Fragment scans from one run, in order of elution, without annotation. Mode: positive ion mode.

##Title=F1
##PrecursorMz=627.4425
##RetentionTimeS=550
81.0376:149
117.0966:563
157.1087:146
175.1374:408
186.1274:384
223.0656:242
233.1792:185
299.0685:293
331.2105:158
355.0715:460
356.0679:219
389.2470:169
438.7899:190
447.2840:220
621.4213:158
624.0337:1000
625.0187:190
625.5425:155

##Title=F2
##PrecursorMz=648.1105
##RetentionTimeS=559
115.0811:29
117.0959:55
233.1786:32
608.4212:1000
609.4290:258
610.4224:40
646.4243:64
648.1080:766

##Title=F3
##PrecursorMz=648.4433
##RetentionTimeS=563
117.0956:52
175.1384:27
233.1776:21
313.1958:16
409.2717:14
429.2864:16
505.3316:19
608.4196:25
609.4246:27
621.4410:17
646.3796:16
646.4310:34
646.9212:31
648.4429:1000

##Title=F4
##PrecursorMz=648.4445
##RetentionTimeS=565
87.0508:14
117.0948:35
175.1379:57
233.1785:22
244.1696:16
313.2025:29
371.2483:15
380.2453:13
389.2571:12
400.2578:13
429.2831:21
487.3337:16
563.3828:11
608.4152:17
646.4250:45
646.9359:18
648.4438:1000

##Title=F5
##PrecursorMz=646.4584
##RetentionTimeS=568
81.0354:332
117.0951:861
158.9716:303
175.1362:1000
186.1291:957
216.9234:329
233.1751:607
291.2221:318
313.1990:407
331.2098:357
371.2379:364
389.2489:421
429.2862:296
441.2941:289
506.3436:346
525.3546:336
563.3812:514
612.4222:314

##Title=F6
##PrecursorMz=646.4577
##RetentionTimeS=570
80.9544:319
99.0859:589
175.1382:1000
186.1298:563
216.9214:863
226.9541:485
233.1749:589
313.2006:837
322.2074:289
371.2421:359
380.2595:437
389.2595:418
390.2595:292
438.2892:348
447.2934:344
505.3468:326
563.3771:289
583.3966:359

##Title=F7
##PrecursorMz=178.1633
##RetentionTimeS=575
91.0590:30
109.0939:21
134.1010:70
135.1067:21
148.1166:153
149.1237:1000
150.1263:122
162.1275:23
178.1629:510

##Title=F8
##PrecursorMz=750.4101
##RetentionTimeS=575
158.9703:42
216.9239:125
218.9190:33
226.9542:86
709.3804:1000
710.3877:448
711.3811:420
712.3878:162
713.3937:26
725.5068:30
748.5153:30

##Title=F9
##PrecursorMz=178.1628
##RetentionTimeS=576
134.0999:53
135.1076:44
136.1168:37
148.1163:185
149.1241:1000
150.1277:91
162.1328:23
178.1626:472

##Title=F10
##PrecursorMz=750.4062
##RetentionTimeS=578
216.9262:89
226.9541:92
352.8984:22
709.2625:25
709.3802:1000
710.3833:454
711.3804:513
712.3845:158
713.3866:31

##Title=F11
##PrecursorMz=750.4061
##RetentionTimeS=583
709.3806:1000
710.3840:403
711.3806:489
712.3825:183
713.3852:27

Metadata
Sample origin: Staphylococcus aureus
Instrument: maXis
Preparation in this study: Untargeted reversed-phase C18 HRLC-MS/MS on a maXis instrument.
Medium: CA-MHB
Method: RP-C18 untargeted HRLC-MS/MS, maXis
Study: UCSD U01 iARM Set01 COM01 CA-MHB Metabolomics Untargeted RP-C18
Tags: UCSD U01
